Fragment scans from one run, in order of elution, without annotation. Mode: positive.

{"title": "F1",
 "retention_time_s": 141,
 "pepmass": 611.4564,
 "peakList": [[295.1939, 1.00], [551.4327, 0.75], [576.4680, 0.38], [594.4804, 0.33], [313.2051, 0.15], [279.2323, 0.12], [558.4553, 0.12], [491.2260, 0.10], [355.2183, 0.09], [280.2347, 0.08], [569.4435, 0.06], [404.3530, 0.06], [417.1746, 0.05]]}

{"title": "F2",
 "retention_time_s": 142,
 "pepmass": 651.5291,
 "peakList": [[651.5216, 1.00], [184.0739, 0.51], [185.0780, 0.17], [59.0632, 0.15], [617.4857, 0.09], [395.0746, 0.07], [607.3966, 0.06], [457.3421, 0.04], [649.4252, 0.04], [489.2142, 0.04], [610.4794, 0.03], [457.3211, 0.03], [457.3880, 0.03], [395.1576, 0.03]]}

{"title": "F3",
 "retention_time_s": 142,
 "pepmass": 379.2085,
 "peakList": [[249.0551, 1.00], [149.0235, 0.80], [214.9537, 0.74], [217.0155, 0.45], [280.0992, 0.35], [362.3081, 0.33], [256.9697, 0.28], [195.0356, 0.26], [279.0965, 0.25], [297.1827, 0.17], [250.0888, 0.16], [193.0676, 0.14], [185.1726, 0.14], [319.2091, 0.13]]}

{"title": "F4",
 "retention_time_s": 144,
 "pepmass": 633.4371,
 "peakList": [[633.4464, 1.00], [573.4260, 0.15], [453.1783, 0.07], [591.4272, 0.05], [511.1859, 0.04], [498.1471, 0.04], [616.1833, 0.03], [573.3903, 0.02], [616.1541, 0.02], [489.2729, 0.02], [513.1203, 0.02], [59.0627, 0.02], [377.1953, 0.02], [597.4316, 0.01]]}

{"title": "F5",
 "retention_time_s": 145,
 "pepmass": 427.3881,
 "peakList": [[324.3237, 1.00], [427.3936, 0.32], [232.9892, 0.04]]}

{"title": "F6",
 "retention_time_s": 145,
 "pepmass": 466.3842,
 "peakList": [[431.3582, 1.00], [449.3783, 0.56], [413.3528, 0.55], [403.3611, 0.45], [449.3462, 0.20], [415.0444, 0.18], [239.1618, 0.14], [131.0819, 0.10], [279.2274, 0.10], [161.1361, 0.08], [413.3250, 0.08], [273.2518, 0.07], [195.0469, 0.06], [431.0776, 0.06]]}

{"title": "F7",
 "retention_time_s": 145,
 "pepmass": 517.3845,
 "peakList": [[517.3878, 1.00], [461.1871, 0.68], [405.1299, 0.35], [237.1584, 0.28], [223.0573, 0.23], [239.1598, 0.18], [457.2689, 0.12], [237.1407, 0.09], [195.0355, 0.05]]}

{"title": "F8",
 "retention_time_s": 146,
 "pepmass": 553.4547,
 "peakList": [[553.4572, 1.00], [59.0620, 0.31], [184.0690, 0.30], [195.0345, 0.25], [512.2054, 0.22], [456.1506, 0.19], [299.1408, 0.11], [59.0730, 0.05], [385.3454, 0.04], [100.1079, 0.02]]}

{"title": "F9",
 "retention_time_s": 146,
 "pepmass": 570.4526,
 "peakList": [[570.4527, 1.00], [371.2266, 0.35], [133.0862, 0.12], [553.4440, 0.11], [89.0614, 0.08], [195.0353, 0.07], [553.4189, 0.06], [535.4033, 0.05], [184.0766, 0.05], [327.1873, 0.04], [535.4833, 0.04], [524.3594, 0.04], [177.1082, 0.03], [275.1472, 0.03]]}

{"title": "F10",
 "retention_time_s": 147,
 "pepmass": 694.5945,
 "peakList": [[579.5352, 1.00], [694.5966, 0.66], [634.4347, 0.12], [100.1148, 0.08], [526.3830, 0.07], [636.4860, 0.06], [634.4637, 0.06], [524.3836, 0.06], [217.0159, 0.05], [633.4246, 0.05], [546.3386, 0.05], [636.4336, 0.05]]}

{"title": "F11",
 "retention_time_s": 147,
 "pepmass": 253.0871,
 "peakList": [[195.0368, 1.00], [116.9682, 0.65], [59.0631, 0.35], [253.0910, 0.09], [134.9784, 0.05]]}

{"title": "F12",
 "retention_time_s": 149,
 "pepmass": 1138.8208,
 "peakList": [[546.3535, 1.00], [1138.8099, 0.61], [547.3599, 0.05], [524.3829, 0.05], [562.3209, 0.05], [487.2761, 0.04]]}

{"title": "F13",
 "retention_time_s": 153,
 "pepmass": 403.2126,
 "peakList": [[403.2148, 1.00], [343.2017, 0.23], [321.2114, 0.13], [339.2223, 0.02], [59.0623, 0.01], [386.3407, 0.01], [125.0929, 0.01], [362.2506, 0.01], [195.0296, 0.01]]}

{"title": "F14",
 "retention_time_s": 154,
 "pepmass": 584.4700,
 "peakList": [[584.4696, 1.00], [219.1744, 0.84], [220.1775, 0.60], [567.4476, 0.30], [526.3760, 0.14], [371.2275, 0.08], [133.0873, 0.05]]}

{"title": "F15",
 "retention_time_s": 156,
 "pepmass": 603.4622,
 "peakList": [[321.2111, 1.00], [603.4645, 0.76], [339.2209, 0.10]]}

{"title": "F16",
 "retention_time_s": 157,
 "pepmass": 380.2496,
 "peakList": [[321.2108, 1.00], [251.0538, 0.16], [339.2098, 0.09], [339.2281, 0.09], [339.1771, 0.08], [149.0261, 0.07], [363.3028, 0.07], [338.9707, 0.06], [219.0646, 0.06], [195.1182, 0.06], [363.3136, 0.05], [98.9694, 0.05], [281.0959, 0.05]]}

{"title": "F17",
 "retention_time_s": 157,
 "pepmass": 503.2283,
 "peakList": [[377.0919, 1.00], [321.0236, 0.72], [433.1529, 0.67], [433.1685, 0.40], [232.9851, 0.24], [195.0378, 0.22], [321.0411, 0.19], [443.0060, 0.11]]}

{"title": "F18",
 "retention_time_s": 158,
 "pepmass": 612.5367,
 "peakList": [[577.4822, 1.00], [595.4936, 0.56], [279.2305, 0.51], [559.4710, 0.37], [435.3468, 0.22], [405.3742, 0.16], [315.2541, 0.16], [297.2425, 0.12], [391.3587, 0.10], [541.4650, 0.05], [281.2482, 0.04]]}

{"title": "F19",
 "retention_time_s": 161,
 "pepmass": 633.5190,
 "peakList": [[633.5201, 1.00], [59.0630, 0.14], [616.1884, 0.04], [355.2090, 0.04], [353.2011, 0.03], [616.5336, 0.03], [513.3646, 0.02], [355.2227, 0.02], [616.2249, 0.02], [616.1658, 0.02], [195.0388, 0.01], [299.1344, 0.01], [431.3586, 0.01], [615.4426, 0.01]]}

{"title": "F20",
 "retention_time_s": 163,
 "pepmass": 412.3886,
 "peakList": [[412.3926, 1.00], [59.0633, 0.55], [232.9849, 0.22], [293.0074, 0.14], [217.0141, 0.12], [352.0509, 0.11], [100.1112, 0.10], [311.0230, 0.09], [218.0274, 0.07], [148.8911, 0.06], [395.2976, 0.06], [263.2400, 0.05], [377.2376, 0.04], [217.0254, 0.04]]}

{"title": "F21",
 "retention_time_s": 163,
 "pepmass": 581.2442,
 "peakList": [[581.2417, 1.00], [525.1802, 0.20], [337.0248, 0.11], [393.0873, 0.07], [469.1141, 0.05], [579.3806, 0.02], [239.0466, 0.01], [523.5012, 0.01], [147.1166, 0.01]]}

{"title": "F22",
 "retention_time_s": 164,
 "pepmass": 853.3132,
 "peakList": [[853.3162, 1.00], [659.2848, 0.68], [217.0171, 0.32], [793.2552, 0.03], [793.2247, 0.03]]}

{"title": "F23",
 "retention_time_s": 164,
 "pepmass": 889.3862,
 "peakList": [[253.0896, 1.00], [889.3891, 0.31], [195.0351, 0.30], [695.3553, 0.26], [59.0623, 0.06]]}

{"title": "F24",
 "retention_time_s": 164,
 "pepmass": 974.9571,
 "peakList": [[637.3004, 1.00], [659.2827, 0.90], [974.9611, 0.48], [581.2447, 0.19], [654.3350, 0.10], [638.3085, 0.09], [639.3090, 0.07]]}

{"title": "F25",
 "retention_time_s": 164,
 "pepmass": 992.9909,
 "peakList": [[637.3091, 1.00], [695.3633, 0.83], [654.3331, 0.23], [581.2506, 0.19], [659.2696, 0.07], [737.4406, 0.05], [59.0629, 0.05], [992.9881, 0.04]]}

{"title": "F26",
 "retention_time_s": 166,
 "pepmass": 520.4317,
 "peakList": [[503.4157, 1.00], [503.2305, 0.58], [377.0925, 0.38], [184.0733, 0.29], [485.3983, 0.24], [433.1475, 0.22], [467.3766, 0.18], [433.1649, 0.18], [251.1976, 0.17], [240.1705, 0.14], [321.0254, 0.12], [467.3997, 0.12], [391.2893, 0.10], [503.3141, 0.09]]}

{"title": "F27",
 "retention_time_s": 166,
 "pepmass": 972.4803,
 "peakList": [[637.3047, 1.00], [654.3301, 0.22], [581.2428, 0.15], [972.4773, 0.15]]}

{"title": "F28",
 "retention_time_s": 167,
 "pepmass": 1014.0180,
 "peakList": [[637.3086, 1.00], [736.4076, 0.65], [737.4132, 0.47], [638.3093, 0.38], [1014.0245, 0.29], [695.3583, 0.18], [654.3348, 0.15], [581.2382, 0.12], [975.4225, 0.06], [376.3163, 0.06], [100.1124, 0.05], [696.3844, 0.04], [525.1889, 0.04]]}

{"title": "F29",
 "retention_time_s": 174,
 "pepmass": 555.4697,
 "peakList": [[555.4695, 1.00], [372.1027, 0.30], [59.0617, 0.25], [356.0719, 0.22], [355.0706, 0.13], [371.0978, 0.12], [223.0645, 0.08], [267.0031, 0.07], [282.0455, 0.07], [224.0621, 0.07], [390.9854, 0.06], [538.4232, 0.06], [195.0342, 0.05], [207.0279, 0.05]]}

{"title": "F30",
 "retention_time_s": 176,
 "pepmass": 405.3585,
 "peakList": [[59.0630, 1.00], [370.3077, 0.76], [238.9190, 0.69], [195.0354, 0.66], [319.2846, 0.48], [345.2943, 0.40], [116.9667, 0.31], [194.9294, 0.30], [149.0321, 0.30], [387.3348, 0.28], [387.0443, 0.27], [241.0314, 0.23], [251.0481, 0.21], [300.9559, 0.21]]}

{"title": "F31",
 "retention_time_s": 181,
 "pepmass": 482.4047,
 "peakList": [[482.4018, 1.00], [283.1755, 0.51], [465.3843, 0.14], [133.0835, 0.11], [177.1093, 0.08], [89.0593, 0.08], [465.3613, 0.06], [447.3809, 0.05], [419.3849, 0.04], [283.0535, 0.03], [383.3215, 0.02]]}

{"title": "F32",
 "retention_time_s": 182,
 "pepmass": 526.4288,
 "peakList": [[526.4248, 1.00], [327.2047, 0.40], [133.0868, 0.10], [177.1109, 0.08], [89.0617, 0.06], [509.4066, 0.05], [221.1396, 0.03], [491.3447, 0.03], [186.0825, 0.03], [508.3750, 0.03], [509.3950, 0.02], [411.2685, 0.02], [195.0359, 0.02]]}

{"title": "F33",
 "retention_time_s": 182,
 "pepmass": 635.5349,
 "peakList": [[635.5319, 1.00], [355.2174, 0.32], [59.0625, 0.17], [383.3235, 0.05], [195.0290, 0.04], [617.9883, 0.03], [373.2402, 0.03], [515.3246, 0.03], [337.2072, 0.02], [575.2848, 0.02], [513.1499, 0.02], [575.1917, 0.02], [250.1450, 0.02], [538.4601, 0.01]]}

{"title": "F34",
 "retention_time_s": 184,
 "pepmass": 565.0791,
 "peakList": [[371.0556, 1.00], [195.0364, 0.25], [329.0074, 0.12], [565.0834, 0.09], [311.0002, 0.04]]}

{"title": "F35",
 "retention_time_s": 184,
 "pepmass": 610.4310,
 "peakList": [[610.4269, 1.00], [417.3712, 0.88], [151.0753, 0.36], [557.3787, 0.24], [482.3744, 0.09], [441.3708, 0.05], [593.3989, 0.05]]}

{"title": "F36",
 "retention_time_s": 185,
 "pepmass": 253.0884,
 "peakList": [[195.0355, 1.00], [116.9682, 0.71], [59.0625, 0.31], [253.0884, 0.08], [134.9776, 0.06]]}

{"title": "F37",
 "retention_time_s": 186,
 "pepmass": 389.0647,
 "peakList": [[195.0355, 1.00], [116.9679, 0.28], [371.0579, 0.19], [389.0626, 0.06], [134.9792, 0.04]]}

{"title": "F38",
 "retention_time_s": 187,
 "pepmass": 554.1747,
 "peakList": [[371.1025, 1.00], [355.0699, 0.76], [223.0627, 0.30], [281.0513, 0.24], [554.1722, 0.15], [207.0340, 0.12], [267.0045, 0.11], [537.1553, 0.07], [519.1406, 0.07], [297.0826, 0.07], [266.9914, 0.06], [285.0086, 0.06], [268.9807, 0.06], [537.1302, 0.05]]}

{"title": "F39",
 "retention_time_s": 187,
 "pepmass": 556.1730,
 "peakList": [[373.0992, 1.00], [357.0711, 0.50], [556.1712, 0.36], [371.0970, 0.36], [356.0688, 0.33], [223.0607, 0.23], [281.0464, 0.21], [372.0949, 0.18], [357.0512, 0.14], [207.0324, 0.12], [355.0668, 0.11], [225.0557, 0.11], [283.0515, 0.11], [343.0114, 0.10]]}

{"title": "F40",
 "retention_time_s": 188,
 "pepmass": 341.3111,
 "peakList": [[59.0627, 1.00], [296.2943, 0.95], [259.0685, 0.39], [296.3188, 0.25], [85.0679, 0.22], [166.0761, 0.14], [228.0851, 0.06], [91.0556, 0.05]]}

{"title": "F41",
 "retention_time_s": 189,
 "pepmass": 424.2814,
 "peakList": [[424.2807, 1.00], [407.3439, 0.62], [237.1490, 0.58], [266.1514, 0.39], [133.0844, 0.33], [239.1466, 0.31], [422.2859, 0.29], [407.3188, 0.16], [323.2281, 0.15], [149.0279, 0.11], [268.3062, 0.10], [222.1203, 0.09], [214.0108, 0.09], [195.0334, 0.09]]}

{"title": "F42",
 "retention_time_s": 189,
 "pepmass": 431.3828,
 "peakList": [[237.0821, 1.00], [195.0374, 0.74], [116.9673, 0.19], [244.1893, 0.11], [228.2025, 0.10]]}

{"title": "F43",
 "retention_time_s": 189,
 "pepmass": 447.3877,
 "peakList": [[195.0357, 1.00], [253.0908, 0.51], [371.0494, 0.25], [59.0628, 0.21], [116.9700, 0.20], [253.1054, 0.16], [304.0831, 0.09]]}

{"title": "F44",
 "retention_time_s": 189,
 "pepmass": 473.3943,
 "peakList": [[473.3992, 1.00], [88.0756, 0.61], [279.0924, 0.52], [195.0326, 0.52], [237.0851, 0.16], [324.3278, 0.08], [244.1947, 0.07], [116.9670, 0.06], [237.1134, 0.04], [228.1952, 0.04], [352.6896, 0.03], [326.9535, 0.03]]}

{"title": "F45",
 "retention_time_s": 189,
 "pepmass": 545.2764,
 "peakList": [[435.1672, 1.00], [229.0012, 0.48], [183.0415, 0.16], [272.0545, 0.07], [91.0572, 0.06], [527.3888, 0.06], [379.1063, 0.04]]}

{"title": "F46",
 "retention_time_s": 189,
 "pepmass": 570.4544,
 "peakList": [[570.4515, 1.00], [553.4644, 0.34], [371.2293, 0.20], [377.3442, 0.18], [553.4214, 0.12], [405.3757, 0.11], [517.4412, 0.08], [133.0837, 0.07], [177.1123, 0.07], [517.4816, 0.06], [553.5193, 0.04], [517.4658, 0.04], [499.4227, 0.04], [499.4669, 0.03]]}

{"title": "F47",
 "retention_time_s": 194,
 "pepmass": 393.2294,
 "peakList": [[376.2565, 1.00], [352.3127, 0.24], [217.0169, 0.22], [149.0229, 0.20], [302.1877, 0.15], [292.2087, 0.06], [376.3140, 0.06], [275.1786, 0.05], [253.0954, 0.05]]}

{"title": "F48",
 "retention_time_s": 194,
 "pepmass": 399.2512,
 "peakList": [[399.2478, 1.00], [217.0161, 0.39], [299.1633, 0.31], [381.3088, 0.28], [338.9623, 0.17], [341.1947, 0.16], [199.0742, 0.14], [296.2971, 0.14], [364.3168, 0.13], [59.0638, 0.11], [279.0239, 0.08], [195.0430, 0.08], [205.0555, 0.07], [256.9638, 0.07]]}

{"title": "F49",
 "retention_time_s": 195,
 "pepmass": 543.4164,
 "peakList": [[487.3124, 1.00], [431.2527, 0.86], [481.2113, 0.60], [483.2846, 0.51], [321.2377, 0.39], [217.0161, 0.35], [490.4360, 0.34], [439.2194, 0.34], [245.1544, 0.31], [483.1890, 0.26], [349.2061, 0.24], [508.4384, 0.22], [483.2199, 0.21], [439.1990, 0.20]]}

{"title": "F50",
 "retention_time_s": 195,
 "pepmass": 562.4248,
 "peakList": [[562.4226, 1.00], [217.0176, 0.48], [218.0210, 0.17], [368.2857, 0.06], [104.1068, 0.06], [367.2766, 0.03], [184.0753, 0.02], [545.4067, 0.02], [545.3588, 0.02]]}

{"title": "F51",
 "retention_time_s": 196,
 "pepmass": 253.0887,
 "peakList": [[195.0364, 1.00], [116.9683, 0.66], [59.0628, 0.40], [253.0882, 0.13], [134.9781, 0.05]]}

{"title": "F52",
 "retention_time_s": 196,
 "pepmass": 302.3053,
 "peakList": [[285.2757, 1.00], [285.1887, 0.75], [81.0738, 0.53], [267.1355, 0.48], [267.2047, 0.48], [111.1303, 0.47], [59.0632, 0.34], [83.0863, 0.27], [71.0883, 0.25], [171.1071, 0.19]]}

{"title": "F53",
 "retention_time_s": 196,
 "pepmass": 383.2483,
 "peakList": [[323.2261, 1.00], [383.2509, 0.25], [341.2382, 0.17]]}

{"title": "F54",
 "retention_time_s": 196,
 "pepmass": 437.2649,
 "peakList": [[59.0634, 1.00], [437.2645, 0.82], [420.3201, 0.56], [256.9692, 0.50], [419.3596, 0.35], [402.3368, 0.17], [402.3538, 0.17], [396.2566, 0.17], [201.0376, 0.12]]}

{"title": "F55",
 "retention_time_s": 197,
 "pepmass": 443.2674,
 "peakList": [[323.2249, 1.00], [443.2670, 0.36], [309.2085, 0.33], [383.2463, 0.26], [341.2377, 0.13], [327.2162, 0.07]]}

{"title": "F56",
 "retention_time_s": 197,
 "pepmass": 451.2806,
 "peakList": [[451.2793, 1.00], [434.3636, 0.89], [59.0637, 0.86], [369.2933, 0.63], [389.2795, 0.49], [389.2573, 0.26], [315.2198, 0.17], [433.3660, 0.14], [330.9480, 0.12]]}

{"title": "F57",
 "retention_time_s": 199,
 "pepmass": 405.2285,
 "peakList": [[405.2286, 1.00], [323.2247, 0.23], [345.2156, 0.12], [195.0398, 0.10], [59.0624, 0.04], [387.3508, 0.03], [95.0861, 0.03], [195.1141, 0.03], [341.2257, 0.03], [123.1163, 0.03], [246.2146, 0.03], [231.2207, 0.03], [217.0242, 0.03], [388.2804, 0.02]]}

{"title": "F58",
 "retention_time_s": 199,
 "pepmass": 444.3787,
 "peakList": [[444.3756, 1.00], [59.0626, 0.66], [324.2287, 0.25], [310.2128, 0.11], [367.2656, 0.09], [384.2523, 0.07], [323.2210, 0.07], [342.2328, 0.05], [309.2131, 0.04], [100.1112, 0.04], [311.2011, 0.03]]}

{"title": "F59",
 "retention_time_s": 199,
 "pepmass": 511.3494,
 "peakList": [[511.3470, 1.00], [59.0618, 0.32], [184.0694, 0.13], [390.9863, 0.13], [494.4237, 0.11], [217.0204, 0.11], [390.9647, 0.10], [451.2722, 0.07], [195.0402, 0.02]]}

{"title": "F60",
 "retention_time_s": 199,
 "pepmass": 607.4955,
 "peakList": [[323.2262, 1.00], [607.4954, 0.78], [341.2354, 0.19], [549.3436, 0.16], [367.2758, 0.06]]}

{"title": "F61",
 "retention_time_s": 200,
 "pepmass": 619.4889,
 "peakList": [[619.4879, 1.00], [339.2496, 0.10], [617.5128, 0.02], [559.3165, 0.02], [518.2599, 0.01]]}

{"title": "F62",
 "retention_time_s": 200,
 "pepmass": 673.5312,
 "peakList": [[329.2419, 1.00], [673.5342, 0.65], [367.2828, 0.15], [613.5081, 0.06], [389.2465, 0.05], [253.0866, 0.04]]}

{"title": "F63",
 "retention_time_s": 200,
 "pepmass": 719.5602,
 "peakList": [[719.5576, 1.00], [677.2891, 0.26], [525.4003, 0.21], [184.0711, 0.20], [623.1489, 0.13], [684.4942, 0.09], [599.2577, 0.05], [195.0392, 0.03], [659.4277, 0.03]]}

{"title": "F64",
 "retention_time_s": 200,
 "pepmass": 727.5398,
 "peakList": [[667.5154, 1.00], [607.4960, 0.19], [323.2245, 0.18], [443.2689, 0.17], [309.2102, 0.15], [727.5399, 0.10], [383.2468, 0.08]]}

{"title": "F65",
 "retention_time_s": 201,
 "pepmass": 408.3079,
 "peakList": [[250.1781, 1.00], [221.1745, 0.79], [408.3082, 0.45], [266.1731, 0.28], [362.3027, 0.22], [81.0195, 0.16], [206.1528, 0.10], [178.1196, 0.10], [220.1674, 0.07], [192.1355, 0.07], [94.0275, 0.07], [164.1047, 0.06], [248.1640, 0.06], [150.0900, 0.06]]}

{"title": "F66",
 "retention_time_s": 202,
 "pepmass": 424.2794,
 "peakList": [[323.2265, 1.00], [424.2838, 0.49], [237.1486, 0.28], [341.2337, 0.16], [383.2537, 0.14], [239.1481, 0.09], [266.1538, 0.08], [407.3398, 0.07], [149.0249, 0.05], [325.2747, 0.04], [133.0852, 0.04]]}

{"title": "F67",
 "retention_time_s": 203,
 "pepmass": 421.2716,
 "peakList": [[169.0256, 1.00], [421.2729, 0.60], [256.9972, 0.34], [112.9998, 0.28], [275.0112, 0.21], [154.9310, 0.20], [256.9603, 0.14], [198.9587, 0.14], [338.9584, 0.13], [88.0734, 0.13], [403.2287, 0.11], [301.0084, 0.09], [59.0635, 0.08], [195.0345, 0.08]]}

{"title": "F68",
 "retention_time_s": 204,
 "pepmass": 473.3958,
 "peakList": [[473.3911, 1.00], [88.0771, 0.58], [195.0370, 0.38], [279.0905, 0.21], [237.0841, 0.16], [116.9657, 0.06], [353.2238, 0.06], [455.3494, 0.03], [279.1116, 0.03], [413.4052, 0.03]]}

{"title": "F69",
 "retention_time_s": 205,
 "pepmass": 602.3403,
 "peakList": [[602.3351, 1.00], [217.0188, 0.39], [250.1761, 0.36], [408.3140, 0.26], [221.1764, 0.25], [482.2209, 0.16], [249.1647, 0.07], [362.2973, 0.07], [543.3936, 0.07], [266.1806, 0.06], [266.1643, 0.06], [542.4022, 0.05], [408.2964, 0.05], [81.0220, 0.05]]}

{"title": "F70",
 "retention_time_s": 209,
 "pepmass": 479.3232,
 "peakList": [[195.0387, 1.00], [59.0626, 0.93], [461.3760, 0.60], [314.9905, 0.44], [396.9935, 0.40], [461.3989, 0.36], [358.9608, 0.31], [419.1215, 0.27], [116.9698, 0.25], [196.0381, 0.19], [195.0592, 0.09], [193.1058, 0.05]]}

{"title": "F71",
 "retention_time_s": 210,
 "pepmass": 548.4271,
 "peakList": [[279.2435, 1.00], [539.9301, 0.77], [531.4330, 0.73], [251.2021, 0.69], [279.2251, 0.44], [531.4223, 0.38], [531.4886, 0.38], [215.1811, 0.24], [59.0529, 0.22], [175.1301, 0.22], [531.4431, 0.10], [488.2394, 0.09], [115.1132, 0.09], [67.0562, 0.07]]}

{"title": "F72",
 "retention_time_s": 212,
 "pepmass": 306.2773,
 "peakList": [[306.2780, 1.00], [113.0592, 0.26], [219.1769, 0.13], [289.2253, 0.08], [271.1253, 0.06], [289.1322, 0.06], [195.0375, 0.06], [289.1768, 0.05], [271.1505, 0.04], [111.0911, 0.04], [116.9707, 0.03], [69.0377, 0.03], [227.2052, 0.03], [114.0664, 0.03]]}

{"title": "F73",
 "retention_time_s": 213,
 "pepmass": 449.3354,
 "peakList": [[449.3381, 1.00], [59.0628, 0.88], [195.0347, 0.12], [372.0938, 0.06], [405.0210, 0.05], [389.2325, 0.05], [414.3422, 0.05], [350.0934, 0.05]]}

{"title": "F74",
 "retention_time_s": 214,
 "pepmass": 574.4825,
 "peakList": [[557.4530, 1.00], [574.4750, 0.98], [539.4464, 0.25], [277.2154, 0.25], [279.2328, 0.21], [475.3919, 0.05], [473.3661, 0.05], [556.4430, 0.05], [521.4391, 0.04]]}

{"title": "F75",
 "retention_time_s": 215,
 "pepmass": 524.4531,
 "peakList": [[524.4512, 1.00], [507.4240, 0.62], [184.0730, 0.25], [471.4212, 0.11], [506.3577, 0.10], [283.1737, 0.08], [489.4325, 0.07], [133.0863, 0.07], [89.0614, 0.04], [104.1078, 0.04], [177.1144, 0.04], [357.3414, 0.03], [71.0880, 0.03], [125.0011, 0.03]]}

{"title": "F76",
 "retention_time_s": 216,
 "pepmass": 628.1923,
 "peakList": [[371.1012, 1.00], [355.0707, 0.85], [435.3835, 0.58], [628.1924, 0.54], [445.1224, 0.25], [266.9992, 0.23], [281.0520, 0.22], [429.0906, 0.20], [223.0602, 0.20], [341.0161, 0.17], [207.0309, 0.10], [297.0809, 0.09], [341.0357, 0.08], [593.1546, 0.06]]}

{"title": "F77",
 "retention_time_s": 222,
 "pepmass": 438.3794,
 "peakList": [[239.1487, 1.00], [421.3511, 0.73], [438.3785, 0.71], [89.0587, 0.23], [256.9674, 0.19], [133.0849, 0.16], [421.2555, 0.14], [421.2732, 0.14], [403.3650, 0.12], [403.2449, 0.09], [149.0219, 0.09], [59.0640, 0.08], [420.3660, 0.08], [403.3438, 0.06]]}

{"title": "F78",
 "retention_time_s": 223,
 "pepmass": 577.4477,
 "peakList": [[559.4761, 1.00], [195.0360, 0.36], [560.4625, 0.32], [517.2044, 0.30], [391.3556, 0.28], [560.4869, 0.24], [568.9188, 0.21], [435.3549, 0.19], [457.2939, 0.18], [279.2328, 0.13], [497.4457, 0.11], [517.2585, 0.10], [413.2762, 0.10], [405.3665, 0.08]]}

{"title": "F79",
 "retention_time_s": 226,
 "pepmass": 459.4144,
 "peakList": [[59.0630, 1.00], [256.9615, 0.47], [338.9732, 0.39], [347.1497, 0.26], [325.2203, 0.25], [442.3284, 0.25], [441.3331, 0.25], [195.0356, 0.25], [273.0730, 0.13], [339.2184, 0.11], [324.2404, 0.11], [256.9883, 0.10], [398.9875, 0.08], [325.2419, 0.07]]}

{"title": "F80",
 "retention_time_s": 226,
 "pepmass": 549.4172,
 "peakList": [[549.4159, 1.00], [540.8970, 0.28], [532.4355, 0.26], [195.0346, 0.17], [133.0857, 0.15], [89.0613, 0.12], [406.2409, 0.06], [177.1227, 0.06], [177.1097, 0.06], [489.2450, 0.06], [445.3820, 0.05], [532.3798, 0.05], [531.3903, 0.05], [386.3471, 0.04]]}

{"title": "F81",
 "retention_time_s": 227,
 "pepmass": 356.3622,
 "peakList": [[59.0630, 1.00], [356.3640, 0.53], [161.0996, 0.12], [249.1942, 0.11], [253.1394, 0.09], [339.3371, 0.07], [321.3231, 0.05]]}

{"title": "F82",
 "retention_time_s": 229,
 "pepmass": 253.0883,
 "peakList": [[195.0366, 1.00], [116.9682, 0.69], [59.0632, 0.40], [253.0913, 0.11], [134.9785, 0.06]]}

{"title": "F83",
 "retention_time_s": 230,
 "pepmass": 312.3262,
 "peakList": [[312.3256, 1.00], [118.0858, 0.69], [256.2661, 0.28], [221.1180, 0.14], [195.0470, 0.10], [295.1983, 0.07], [195.0256, 0.06], [118.1203, 0.05], [161.0996, 0.04], [60.0822, 0.03], [165.0474, 0.03], [295.1813, 0.03]]}

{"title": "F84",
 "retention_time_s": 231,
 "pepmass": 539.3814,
 "peakList": [[539.3845, 1.00], [479.2650, 0.89], [59.0637, 0.47], [104.1080, 0.29], [184.0709, 0.24], [195.0342, 0.18], [105.1126, 0.09], [419.2471, 0.06]]}

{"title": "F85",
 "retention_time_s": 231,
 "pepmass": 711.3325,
 "peakList": [[517.3448, 1.00], [711.3281, 0.92], [427.3206, 0.55], [540.6788, 0.27], [426.3103, 0.24], [59.0638, 0.23]]}

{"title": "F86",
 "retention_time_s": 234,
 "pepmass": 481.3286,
 "peakList": [[327.2864, 1.00], [428.3676, 0.28], [446.3746, 0.20], [271.2635, 0.12], [420.9802, 0.09], [420.9322, 0.09], [257.0080, 0.08], [338.9529, 0.08], [282.0579, 0.07], [464.3789, 0.05], [421.2710, 0.05], [95.0890, 0.05], [195.0434, 0.04], [270.9971, 0.04]]}

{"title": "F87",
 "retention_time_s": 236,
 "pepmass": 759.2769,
 "peakList": [[759.2788, 1.00], [371.0516, 0.18], [184.0728, 0.11], [59.0625, 0.07], [699.2288, 0.06], [565.0854, 0.05], [342.0295, 0.04], [699.3552, 0.04], [329.0152, 0.02], [639.3978, 0.02], [577.0797, 0.02], [356.0761, 0.02], [503.1123, 0.02], [222.0788, 0.02]]}

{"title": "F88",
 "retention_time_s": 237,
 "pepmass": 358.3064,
 "peakList": [[341.0953, 1.00], [358.3038, 0.72], [256.9660, 0.25], [152.0633, 0.10], [341.2401, 0.08], [274.9668, 0.08], [196.9225, 0.06], [229.0379, 0.05], [98.9728, 0.04]]}

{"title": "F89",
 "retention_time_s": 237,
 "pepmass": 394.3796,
 "peakList": [[59.0626, 1.00], [394.3747, 0.73], [377.2644, 0.40], [377.3285, 0.31], [232.9843, 0.26], [293.0008, 0.23], [195.1266, 0.09], [89.0600, 0.08], [311.0131, 0.06], [149.0261, 0.05], [146.8727, 0.04]]}

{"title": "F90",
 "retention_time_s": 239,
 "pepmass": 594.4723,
 "peakList": [[594.4736, 1.00], [279.2296, 0.67], [559.4639, 0.48], [577.4736, 0.32], [559.4850, 0.32], [577.4938, 0.16], [100.1123, 0.15], [541.4553, 0.13], [405.3721, 0.12], [523.4539, 0.08], [477.4040, 0.07], [195.1466, 0.06], [541.4901, 0.05], [151.1459, 0.04]]}

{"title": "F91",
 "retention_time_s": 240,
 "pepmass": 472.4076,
 "peakList": [[472.4080, 1.00], [59.0620, 0.28], [413.2628, 0.28], [437.4054, 0.18], [414.2708, 0.09], [455.3250, 0.07], [455.3949, 0.06], [187.0381, 0.06], [149.0265, 0.06], [455.2257, 0.04], [455.2597, 0.04], [437.3505, 0.04], [431.2154, 0.04], [409.3924, 0.04]]}

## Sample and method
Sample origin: Homo sapiens
Treatment: electroconvulsive therapy
Method: QTOF positive mode
Time: baseline before first ECT
Clinical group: treatment-resistant depression
Material: blood plasma
Dataset: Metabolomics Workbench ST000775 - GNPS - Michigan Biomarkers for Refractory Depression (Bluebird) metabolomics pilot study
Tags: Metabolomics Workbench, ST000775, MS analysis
